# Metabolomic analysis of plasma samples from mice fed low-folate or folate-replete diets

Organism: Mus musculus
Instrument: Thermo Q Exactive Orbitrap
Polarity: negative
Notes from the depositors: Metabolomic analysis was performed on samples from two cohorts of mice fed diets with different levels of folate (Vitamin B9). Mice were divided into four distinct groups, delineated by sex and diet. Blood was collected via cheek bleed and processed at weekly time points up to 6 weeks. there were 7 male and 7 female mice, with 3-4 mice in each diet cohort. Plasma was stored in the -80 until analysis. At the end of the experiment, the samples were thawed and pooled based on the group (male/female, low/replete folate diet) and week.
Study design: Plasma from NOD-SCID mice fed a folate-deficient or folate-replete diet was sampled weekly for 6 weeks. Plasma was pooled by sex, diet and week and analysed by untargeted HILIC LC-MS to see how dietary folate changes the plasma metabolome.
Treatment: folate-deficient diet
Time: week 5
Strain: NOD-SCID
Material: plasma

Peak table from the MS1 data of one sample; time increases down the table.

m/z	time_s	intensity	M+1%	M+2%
310.979	755	7.0e4	-	-
169.012	755	4.4e4	-	-
273.014	755	4.3e4	-	-
345.080	755	3.7e4	-	-
157.015	756	2.0e5	-	-
205.036	756	1.5e5	-	-
257.925	756	5.8e4	-	-
381.204	756	4.7e4	-	-
191.042	756	4.2e4	-	-
113.061	756	3.6e4	-	-
251.042	757	4.6e4	-	-
127.052	757	3.8e4	-	-
158.935	758	1.1e5	-	-
285.155	758	4.7e4	-	-
169.124	758	3.7e4	-	-
143.108	760	3.6e5	-	-
78.959	760	1.2e5	-	-
216.919	760	1.0e5	-	-
251.032	760	4.4e4	-	-
236.106	761	6.5e4	-	-
216.982	761	6.2e4	-	-
260.874	761	4.1e4	-	-
264.953	762	7.9e4	-	-
270.926	762	3.9e4	-	-
238.902	763	5.0e4	-	-
211.098	763	4.2e4	-	-
153.067	763	4.0e4	-	-
132.086	763	3.9e4	-	-
143.108	764	3.5e5	-	-
80.965	764	2.7e5	-	-
305.049	764	8.4e4	-	-
295.998	764	4.2e4	-	-
857.525	764	3.9e4	-	-
78.959	766	1.3e5	-	-
306.077	766	6.2e4	-	-
236.912	766	4.8e4	-	-
337.899	766	3.6e4	-	-
243.024	767	3.6e4	-	-
208.935	768	8.5e4	-	-
191.013	770	1.9e5	-	-
170.997	770	1.0e5	-	-
310.903	770	6.3e4	-	-
198.955	773	1.5e5	-	-
139.007	773	8.5e4	-	-
194.906	774	4.6e4	-	-
396.867	774	3.6e4	-	-
335.903	774	3.5e4	-	-
234.914	775	8.6e4	-	-
292.892	776	1.1e5	-	-
239.017	776	7.3e4	-	-
252.925	776	6.1e4	-	-
118.952	776	4.1e4	-	-
159.114	777	8.5e4	-	-
154.063	777	7.7e4	-	-
158.945	777	5.0e4	-	-
293.177	779	3.3e5	-	-
232.925	779	2.7e5	-	-
174.947	779	1.6e5	-	-
174.955	779	9.3e4	-	-
222.916	779	4.1e4	-	-
156.944	780	7.6e4	-	-
196.929	780	5.7e4	-	-
233.925	780	4.9e4	-	-
140.966	780	3.6e4	-	-
78.959	781	1.2e5	-	-
221.155	781	5.2e4	-	-
236.922	781	3.5e4	-	-
173.958	782	1.4e5	-	-
320.897	783	4.6e4	-	-
298.914	785	8.6e4	-	-
244.906	785	3.7e4	-	-
336.899	786	1.3e5	-	-
155.947	786	7.1e4	-	-
308.058	786	5.6e4	-	-
162.961	787	1.2e5	-	-
406.904	787	7.1e4	-	-
134.974	787	6.9e4	-	-
328.926	787	6.8e4	-	-
206.047	787	5.7e4	-	-
122.968	788	9.4e4	-	-
194.940	788	8.3e4	-	-
204.914	788	6.3e4	-	-
358.881	788	5.9e4	-	-
224.916	788	5.4e4	-	-
140.979	790	6.0e4	-	-
280.904	790	5.6e4	-	-
180.959	790	4.6e4	-	-
314.888	790	4.0e4	-	-
228.932	791	7.5e4	-	-
156.956	791	4.0e4	-	-
206.950	791	3.8e4	-	-
188.940	796	6.7e4	-	-
389.038	805	9.6e4	-	-
94.993	805	7.1e4	-	-
386.034	806	2.1e5	14	8
203.089	809	9.1e4	-	-
319.064	809	8.3e4	-	-
287.040	809	4.4e4	-	-
143.108	810	3.5e5	-	-
313.187	810	2.3e5	-	-
265.058	810	1.8e5	8	-
219.067	810	5.4e4	-	-
433.146	810	3.7e4	-	-
185.091	811	2.5e5	8	-
353.179	811	6.8e4	-	-
269.074	811	4.2e4	-	-
229.081	811	4.0e4	-	-
141.067	811	3.9e4	-	-
251.063	811	3.9e4	-	-
146.102	813	2.6e5	-	-
146.096	813	4.3e4	-	-
419.151	813	3.9e4	-	-
331.185	814	6.2e4	-	-
153.113	816	2.4e5	-	-
181.060	817	5.6e4	-	-
223.089	817	3.6e4	-	-
96.009	821	9.3e4	-	-
243.082	825	3.7e4	-	-
95.025	826	3.8e4	-	-
291.056	827	7.8e4	-	-
137.036	827	3.5e4	-	-
162.961	833	9.6e4	-	-
194.940	833	5.6e4	-	-
280.904	833	4.3e4	-	-
228.932	833	4.2e4	-	-
188.940	834	4.1e4	-	-
204.914	834	4.0e4	-	-
329.013	837	3.5e4	-	-
143.108	838	3.6e5	-	-
363.175	838	3.7e4	-	-
341.193	839	1.9e5	12	-
80.965	840	2.4e5	-	-
362.149	841	4.5e4	-	-
279.069	843	5.0e4	-	-
315.046	843	3.9e4	-	-
235.079	844	2.0e5	7	-
401.189	845	4.6e4	-	-
178.060	846	4.7e5	7	-
156.078	846	3.4e5	7	-
521.329	846	2.7e5	19	-
347.217	846	2.2e5	12	-
391.181	846	1.6e5	17	-
293.064	846	1.3e5	-	-
384.193	846	1.3e5	-	-
211.061	846	8.2e4	-	-
385.174	846	6.7e4	-	-
213.085	846	6.4e4	-	-
357.225	846	6.0e4	-	-
229.062	846	5.9e4	-	-
705.453	846	4.0e4	-	-
445.194	846	3.9e4	-	-
174.102	847	1.4e5	-	-
531.337	847	1.2e5	-	-
565.295	847	9.1e4	34	-
413.163	847	3.9e4	-	-
485.027	847	3.7e4	-	-
379.207	849	2.6e5	-	-
173.097	849	6.8e4	-	-
695.444	849	6.1e4	39	-
271.082	849	5.0e4	-	-
138.094	850	4.2e5	-	-
123.947	850	4.6e4	-	-
196.090	851	5.3e4	-	-
165.090	851	4.0e4	-	-
143.108	853	3.5e5	-	-
182.110	853	8.2e4	-	-
187.071	853	6.4e4	-	-
253.077	856	4.4e4	-	-
205.095	857	1.2e5	-	-
301.051	861	9.2e4	-	-
187.121	873	4.6e4	-	-
114.936	875	6.0e4	-	-
154.948	880	4.8e5	-	-
143.108	880	3.2e5	-	-
114.936	882	6.6e4	-	-
632.177	884	9.3e4	45	-
125.900	884	3.6e4	-	-
143.108	902	3.1e5	-	-
298.914	902	1.0e5	-	-
125.900	903	3.6e4	-	-
78.959	904	5.4e4	-	-
116.929	905	2.6e5	-	-
134.961	913	3.9e4	-	-
143.108	914	3.1e5	-	-
78.959	914	4.8e4	-	-
258.922	918	1.9e5	-	-
114.933	918	6.3e4	-	-
134.920	918	4.0e4	-	-
259.921	925	3.9e4	-	-
123.902	927	1.5e5	-	-
96.978	928	1.3e5	-	-
125.900	928	6.0e4	-	-
809.262	932	4.9e4	67	-
276.933	936	8.3e4	-	-
358.882	938	7.0e4	30	-
123.902	939	1.9e5	-	-
143.108	941	3.4e5	-	-
90.972	941	1.1e5	-	-
78.959	941	5.9e4	-	-
125.900	943	6.6e4	-	-
